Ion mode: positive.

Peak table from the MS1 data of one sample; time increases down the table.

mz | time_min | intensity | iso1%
704.514 | 15.95 | 5.1e1 | -
730.532 | 15.95 | 4.8e1 | -
442.426 | 15.95 | 4.6e1 | -
458.450 | 15.95 | 4.2e1 | -
661.493 | 15.95 | 3.9e1 | -
610.170 | 15.95 | 3.7e1 | -
598.506 | 15.96 | 1.3e2 | -
338.332 | 15.96 | 7.4e1 | -
282.270 | 15.96 | 5.5e1 | -
412.371 | 15.96 | 4.6e1 | -
395.325 | 15.96 | 3.3e1 | -
603.545 | 15.97 | 1.1e2 | -
505.426 | 15.97 | 9.1e1 | -
640.550 | 15.97 | 8.2e1 | -
746.538 | 15.97 | 7.7e1 | -
672.618 | 15.97 | 7.0e1 | -
422.352 | 15.97 | 6.9e1 | -
353.279 | 15.97 | 5.6e1 | -
432.347 | 15.97 | 3.6e1 | -
693.663 | 15.97 | 3.5e1 | -
702.522 | 15.97 | 1.1e2 | -
638.629 | 15.97 | 9.5e1 | -
502.411 | 15.97 | 9.2e1 | -
182.963 | 15.97 | 8.6e1 | -
692.645 | 15.97 | 7.1e1 | -
533.353 | 15.97 | 6.5e1 | -
377.285 | 15.97 | 6.4e1 | -
458.356 | 15.97 | 5.3e1 | -
336.290 | 15.97 | 5.1e1 | -
368.295 | 15.97 | 4.5e1 | -
497.370 | 15.97 | 4.5e1 | -
141.957 | 15.97 | 4.1e1 | -
834.597 | 15.97 | 3.2e1 | -
533.456 | 15.98 | 1.3e2 | -
445.313 | 15.98 | 1.3e2 | -
484.474 | 15.98 | 1.2e2 | 43
678.648 | 15.98 | 7.8e1 | 39
649.606 | 15.98 | 7.5e1 | -
435.347 | 15.98 | 7.4e1 | -
446.332 | 15.98 | 7.1e1 | -
641.538 | 15.98 | 6.8e1 | -
141.985 | 15.98 | 5.7e1 | -
385.274 | 15.98 | 5.6e1 | -
617.439 | 15.98 | 5.2e1 | -
675.633 | 15.98 | 5.2e1 | -
349.285 | 15.98 | 4.5e1 | -
639.646 | 15.98 | 4.1e1 | -
687.621 | 15.98 | 3.8e1 | -
406.330 | 15.98 | 3.2e1 | -
669.585 | 15.98 | 3.2e1 | -
544.462 | 15.99 | 1.2e2 | -
485.369 | 15.99 | 1.0e2 | -
517.423 | 15.99 | 9.9e1 | -
488.394 | 15.99 | 8.7e1 | -
422.361 | 15.99 | 8.0e1 | -
448.370 | 15.99 | 7.8e1 | -
501.395 | 15.99 | 7.8e1 | -
513.506 | 15.99 | 6.9e1 | -
395.207 | 15.99 | 5.9e1 | -
611.506 | 15.99 | 5.2e1 | -
393.311 | 15.99 | 5.2e1 | -
689.645 | 15.99 | 4.7e1 | -
472.358 | 15.99 | 4.4e1 | -
525.364 | 15.99 | 4.1e1 | -
498.383 | 16.00 | 1.3e2 | -
470.454 | 16.00 | 1.0e2 | 33
649.616 | 16.00 | 9.3e1 | -
514.417 | 16.00 | 7.2e1 | -
541.413 | 16.00 | 6.3e1 | -
663.629 | 16.00 | 6.0e1 | -
353.284 | 16.00 | 5.8e1 | -
394.336 | 16.00 | 5.7e1 | -
368.301 | 16.00 | 4.5e1 | -
413.375 | 16.00 | 4.0e1 | -
716.508 | 16.00 | 3.7e1 | -
718.679 | 16.00 | 3.6e1 | -
624.604 | 16.01 | 1.2e2 | -
366.310 | 16.01 | 9.9e1 | -
469.428 | 16.01 | 7.3e1 | -
433.332 | 16.01 | 7.2e1 | -
456.437 | 16.01 | 7.0e1 | -
515.403 | 16.01 | 6.5e1 | -
542.540 | 16.01 | 6.5e1 | -
610.501 | 16.01 | 6.2e1 | -
682.592 | 16.01 | 5.9e1 | -
429.302 | 16.01 | 5.9e1 | -
145.953 | 16.01 | 3.6e1 | -
444.434 | 16.01 | 3.3e1 | -
571.458 | 16.02 | 1.2e2 | -
555.551 | 16.02 | 8.8e1 | -
654.562 | 16.02 | 8.4e1 | -
499.487 | 16.02 | 7.2e1 | -
408.352 | 16.02 | 6.4e1 | -
672.504 | 16.02 | 5.5e1 | -
442.419 | 16.02 | 5.0e1 | -
351.267 | 16.02 | 3.3e1 | -
567.537 | 16.02 | 1.3e2 | -
610.598 | 16.02 | 1.2e2 | 41
553.532 | 16.02 | 1.2e2 | -
517.429 | 16.02 | 9.5e1 | -
597.470 | 16.02 | 6.7e1 | -
704.667 | 16.02 | 5.8e1 | -
500.502 | 16.02 | 5.7e1 | -
420.345 | 16.02 | 4.3e1 | -
744.560 | 16.02 | 4.0e1 | -
791.561 | 16.02 | 3.7e1 | -
479.414 | 16.03 | 1.2e2 | -
650.625 | 16.03 | 1.2e2 | -
623.581 | 16.03 | 1.2e2 | -
619.567 | 16.03 | 1.2e2 | -
477.393 | 16.03 | 9.7e1 | -
515.411 | 16.03 | 8.7e1 | -
672.606 | 16.03 | 8.4e1 | -
712.599 | 16.03 | 5.9e1 | -
677.650 | 16.03 | 5.0e1 | -
584.589 | 16.03 | 5.0e1 | -
710.619 | 16.03 | 4.9e1 | -
716.682 | 16.03 | 4.6e1 | -
795.509 | 16.03 | 4.6e1 | -
713.614 | 16.03 | 4.2e1 | -
686.161 | 16.03 | 3.3e1 | -
529.409 | 16.04 | 1.3e2 | -
589.525 | 16.04 | 1.3e2 | -
464.405 | 16.04 | 1.1e2 | -
426.383 | 16.04 | 1.1e2 | -
658.603 | 16.04 | 1.0e2 | -
453.388 | 16.04 | 9.8e1 | -
476.404 | 16.04 | 9.7e1 | -
447.342 | 16.04 | 9.3e1 | -
433.341 | 16.04 | 7.5e1 | -
645.586 | 16.04 | 7.4e1 | -
688.645 | 16.04 | 7.0e1 | -
542.550 | 16.04 | 6.7e1 | -
471.350 | 16.04 | 6.7e1 | -
243.884 | 16.04 | 6.5e1 | -
427.377 | 16.04 | 5.9e1 | -
641.553 | 16.04 | 5.7e1 | -
666.659 | 16.04 | 5.0e1 | -
282.275 | 16.04 | 4.9e1 | -
434.358 | 16.04 | 4.7e1 | -
705.497 | 16.04 | 4.6e1 | -
402.283 | 16.04 | 4.4e1 | -
603.528 | 16.05 | 1.4e2 | -
638.623 | 16.05 | 1.0e2 | -
670.580 | 16.05 | 9.6e1 | -
635.595 | 16.05 | 9.2e1 | -
595.581 | 16.05 | 9.1e1 | -
640.563 | 16.05 | 8.2e1 | -
651.619 | 16.05 | 7.0e1 | -
313.230 | 16.05 | 6.8e1 | -
397.329 | 16.05 | 6.5e1 | -
284.906 | 16.05 | 4.9e1 | -
658.485 | 16.06 | 1.4e2 | -
377.290 | 16.06 | 7.8e1 | -
472.474 | 16.06 | 4.3e1 | -
428.412 | 16.06 | 4.0e1 | -
584.480 | 16.07 | 1.2e2 | -
465.390 | 16.07 | 1.1e2 | -
702.513 | 16.07 | 1.1e2 | -
443.319 | 16.07 | 9.9e1 | -
436.368 | 16.07 | 9.3e1 | -
664.644 | 16.07 | 9.2e1 | -
459.341 | 16.07 | 9.0e1 | -
690.648 | 16.07 | 7.0e1 | -
597.586 | 16.07 | 5.5e1 | -
754.673 | 16.07 | 3.5e1 | -
601.504 | 16.08 | 1.2e2 | -
493.428 | 16.08 | 1.2e2 | -
463.382 | 16.08 | 8.9e1 | -
461.365 | 16.08 | 8.2e1 | -
448.363 | 16.08 | 7.9e1 | -
489.402 | 16.08 | 6.7e1 | -
568.449 | 16.08 | 6.0e1 | -
402.279 | 16.08 | 5.1e1 | -
365.274 | 16.08 | 4.8e1 | -
536.148 | 16.08 | 3.6e1 | -
462.386 | 16.08 | 8.2e1 | -
394.336 | 16.08 | 6.2e1 | -
663.448 | 16.08 | 5.7e1 | -
714.549 | 16.08 | 4.8e1 | -
336.282 | 16.08 | 4.7e1 | -
716.669 | 16.08 | 4.1e1 | -
521.463 | 16.09 | 1.3e2 | -
581.555 | 16.09 | 1.3e2 | -
519.447 | 16.09 | 1.1e2 | -
450.385 | 16.09 | 9.2e1 | -
449.364 | 16.09 | 9.0e1 | -
481.425 | 16.09 | 8.2e1 | -
657.555 | 16.09 | 7.5e1 | -
616.435 | 16.09 | 6.8e1 | -
645.590 | 16.09 | 6.6e1 | -
790.561 | 16.09 | 5.3e1 | -
682.608 | 16.09 | 5.1e1 | -
149.023 | 16.09 | 5.0e1 | -
706.688 | 16.09 | 4.9e1 | -
141.982 | 16.09 | 4.9e1 | -
703.658 | 16.09 | 3.4e1 | -
617.540 | 16.10 | 1.2e2 | -
516.434 | 16.10 | 1.0e2 | -
475.381 | 16.10 | 9.7e1 | -
497.467 | 16.10 | 9.7e1 | -
716.522 | 16.10 | 5.4e1 | -
611.493 | 16.10 | 5.2e1 | -
704.491 | 16.10 | 4.8e1 | -
584.579 | 16.10 | 4.8e1 | -
407.329 | 16.10 | 4.7e1 | -
575.394 | 16.10 | 4.6e1 | -
472.373 | 16.10 | 4.6e1 | -
408.915 | 16.10 | 3.7e1 | -
351.262 | 16.10 | 3.7e1 | -
383.318 | 16.10 | 3.6e1 | -
481.432 | 16.11 | 1.1e2 | -
698.595 | 16.11 | 8.5e1 | -
448.370 | 16.11 | 7.6e1 | -
746.536 | 16.11 | 7.4e1 | -
488.395 | 16.11 | 7.0e1 | -
513.500 | 16.11 | 6.8e1 | -
409.345 | 16.11 | 6.0e1 | -
624.506 | 16.11 | 4.9e1 | -
102.088 | 16.11 | 4.2e1 | -
559.388 | 16.11 | 3.3e1 | -
471.453 | 16.11 | 2.9e1 | -
357.251 | 16.12 | 1.1e2 | -
621.579 | 16.12 | 1.1e2 | -
273.163 | 16.12 | 7.8e1 | -
661.608 | 16.12 | 6.5e1 | -
570.571 | 16.12 | 6.1e1 | -
528.523 | 16.12 | 4.8e1 | -
378.299 | 16.12 | 4.7e1 | -
547.378 | 16.12 | 4.3e1 | -
487.364 | 16.13 | 1.1e2 | -
699.584 | 16.13 | 6.8e1 | -
569.445 | 16.13 | 6.6e1 | -
415.295 | 16.13 | 6.6e1 | -
313.228 | 16.13 | 6.0e1 | -
365.280 | 16.13 | 6.0e1 | -
677.644 | 16.13 | 5.3e1 | -
583.460 | 16.13 | 5.1e1 | -
444.339 | 16.13 | 4.8e1 | -
486.486 | 16.13 | 4.6e1 | -
678.235 | 16.13 | 4.5e1 | -
442.424 | 16.13 | 4.3e1 | -
610.170 | 16.13 | 4.1e1 | -
423.343 | 16.13 | 1.1e2 | -
366.304 | 16.13 | 9.9e1 | -
391.280 | 16.13 | 8.8e1 | -
459.342 | 16.13 | 8.8e1 | -
609.581 | 16.13 | 8.0e1 | -
439.377 | 16.13 | 7.3e1 | -
540.414 | 16.13 | 6.6e1 | -
556.555 | 16.13 | 5.7e1 | -
500.402 | 16.13 | 5.6e1 | -
625.516 | 16.13 | 5.5e1 | -
702.652 | 16.13 | 5.3e1 | -
729.551 | 16.13 | 3.2e1 | -
547.481 | 16.14 | 1.2e2 | -
512.389 | 16.14 | 1.0e2 | -
435.352 | 16.14 | 9.1e1 | -
654.575 | 16.14 | 8.9e1 | -
609.593 | 16.14 | 7.1e1 | -
583.577 | 16.14 | 5.9e1 | -
355.284 | 16.14 | 5.3e1 | -
349.283 | 16.14 | 5.0e1 | -
419.320 | 16.14 | 4.5e1 | -
689.494 | 16.14 | 3.6e1 | -
358.259 | 16.14 | 3.0e1 | -
656.553 | 16.15 | 1.3e2 | 65
644.580 | 16.15 | 1.2e2 | -
686.511 | 16.15 | 1.0e2 | -
527.417 | 16.15 | 9.8e1 | -
585.480 | 16.15 | 8.8e1 | -
616.446 | 16.15 | 8.3e1 | -
647.599 | 16.15 | 6.9e1 | -
434.356 | 16.15 | 6.0e1 | -
661.624 | 16.15 | 5.9e1 | -
429.299 | 16.15 | 5.9e1 | -
577.369 | 16.15 | 5.0e1 | -
354.274 | 16.15 | 5.0e1 | -
556.565 | 16.15 | 4.9e1 | -
461.262 | 16.15 | 3.5e1 | -
428.409 | 16.15 | 3.2e1 | -
607.571 | 16.16 | 1.2e2 | -
485.376 | 16.16 | 1.0e2 | -
425.363 | 16.16 | 9.4e1 | -
499.487 | 16.16 | 6.3e1 | -
570.584 | 16.16 | 3.9e1 | -
102.092 | 16.16 | 3.1e1 | -
529.412 | 16.17 | 1.3e2 | -
702.520 | 16.17 | 1.0e2 | -
489.400 | 16.17 | 8.1e1 | -
502.410 | 16.17 | 7.9e1 | -
488.401 | 16.17 | 7.1e1 | -
703.512 | 16.17 | 6.4e1 | -
458.347 | 16.17 | 4.8e1 | -
714.655 | 16.17 | 4.5e1 | -
170.097 | 16.17 | 3.0e1 | -
613.510 | 16.18 | 9.8e1 | -
559.463 | 16.18 | 9.5e1 | -
633.577 | 16.18 | 9.2e1 | -
377.284 | 16.18 | 7.7e1 | -
474.379 | 16.18 | 6.9e1 | -
690.657 | 16.18 | 6.9e1 | -
589.521 | 16.19 | 1.2e2 | -
685.498 | 16.19 | 1.2e2 | -
490.410 | 16.19 | 1.1e2 | -
465.399 | 16.19 | 1.0e2 | -
423.336 | 16.19 | 9.7e1 | -
587.500 | 16.19 | 9.5e1 | -
746.538 | 16.19 | 7.7e1 | -
540.424 | 16.19 | 7.0e1 | -
527.510 | 16.19 | 6.9e1 | -
623.601 | 16.19 | 6.9e1 | -
500.396 | 16.19 | 5.9e1 | -
427.390 | 16.19 | 4.0e1 | -
661.454 | 16.19 | 3.4e1 | -
251.183 | 16.19 | 3.0e1 | -
624.613 | 16.19 | 1.1e2 | -
638.633 | 16.19 | 1.1e2 | -
443.327 | 16.19 | 1.0e2 | -
475.379 | 16.19 | 8.0e1 | -
465.325 | 16.19 | 7.4e1 | -
217.103 | 16.19 | 7.1e1 | -
319.288 | 16.19 | 6.2e1 | -
672.505 | 16.19 | 5.6e1 | -
514.505 | 16.19 | 4.9e1 | -
284.903 | 16.19 | 4.7e1 | -
507.449 | 16.20 | 1.3e2 | -
466.409 | 16.20 | 1.2e2 | -
424.357 | 16.20 | 1.2e2 | -
650.625 | 16.20 | 1.2e2 | -
493.431 | 16.20 | 1.1e2 | -
644.575 | 16.20 | 1.1e2 | -
642.562 | 16.20 | 1.0e2 | -
467.418 | 16.20 | 8.0e1 | -
649.616 | 16.20 | 8.0e1 | -
688.633 | 16.20 | 7.5e1 | -
489.330 | 16.20 | 7.1e1 | -
433.335 | 16.20 | 6.9e1 | -
682.598 | 16.20 | 6.6e1 | -
652.648 | 16.20 | 6.2e1 | -
661.617 | 16.20 | 6.2e1 | -
412.372 | 16.20 | 4.6e1 | -
322.289 | 16.20 | 3.9e1 | -
718.528 | 16.20 | 3.8e1 | -
544.461 | 16.21 | 1.1e2 | -
610.599 | 16.21 | 9.2e1 | -
470.449 | 16.21 | 8.6e1 | -
674.630 | 16.21 | 8.5e1 | -
411.348 | 16.21 | 8.1e1 | -
408.346 | 16.21 | 6.8e1 | -
673.604 | 16.21 | 6.3e1 | -
392.303 | 16.21 | 4.8e1 | -
612.619 | 16.21 | 4.0e1 | -
718.694 | 16.21 | 3.9e1 | -
662.623 | 16.22 | 1.3e2 | -
685.511 | 16.22 | 1.1e2 | -
557.437 | 16.22 | 9.8e1 | -
712.603 | 16.22 | 8.2e1 | -
585.471 | 16.22 | 8.0e1 | -
273.161 | 16.22 | 7.0e1 | -
533.359 | 16.22 | 6.7e1 | -
788.592 | 16.22 | 3.2e1 | -
530.441 | 16.23 | 1.2e2 | -
561.494 | 16.23 | 1.1e2 | -
513.393 | 16.23 | 9.3e1 | -
641.541 | 16.23 | 8.7e1 | -
638.618 | 16.23 | 8.7e1 | -
703.517 | 16.23 | 7.2e1 | -
102.090 | 16.23 | 4.1e1 | -
381.322 | 16.23 | 3.7e1 | -
693.673 | 16.23 | 3.4e1 | -
379.296 | 16.24 | 1.2e2 | -
477.398 | 16.24 | 1.1e2 | -
612.517 | 16.24 | 1.1e2 | -
617.556 | 16.24 | 1.0e2 | -
543.431 | 16.24 | 1.0e2 | -
453.395 | 16.24 | 9.4e1 | -
670.567 | 16.24 | 9.3e1 | -
423.344 | 16.24 | 9.2e1 | -
391.286 | 16.24 | 9.2e1 | -
447.350 | 16.24 | 9.1e1 | -
439.377 | 16.24 | 8.1e1 | -
678.654 | 16.24 | 7.8e1 | -
338.336 | 16.24 | 5.7e1 | -
619.407 | 16.24 | 5.1e1 | -
141.959 | 16.24 | 3.4e1 | -
396.328 | 16.24 | 1.3e2 | -
513.403 | 16.24 | 8.6e1 | -
616.444 | 16.24 | 8.4e1 | -
615.547 | 16.24 | 6.5e1 | -
471.351 | 16.24 | 6.4e1 | -
415.297 | 16.24 | 6.2e1 | -
353.284 | 16.24 | 6.1e1 | -
393.306 | 16.24 | 5.6e1 | -
693.580 | 16.24 | 4.8e1 | -
716.681 | 16.24 | 4.3e1 | -
678.225 | 16.24 | 4.0e1 | -
685.620 | 16.24 | 3.0e1 | -
498.483 | 16.25 | 1.3e2 | -
466.417 | 16.25 | 1.2e2 | -
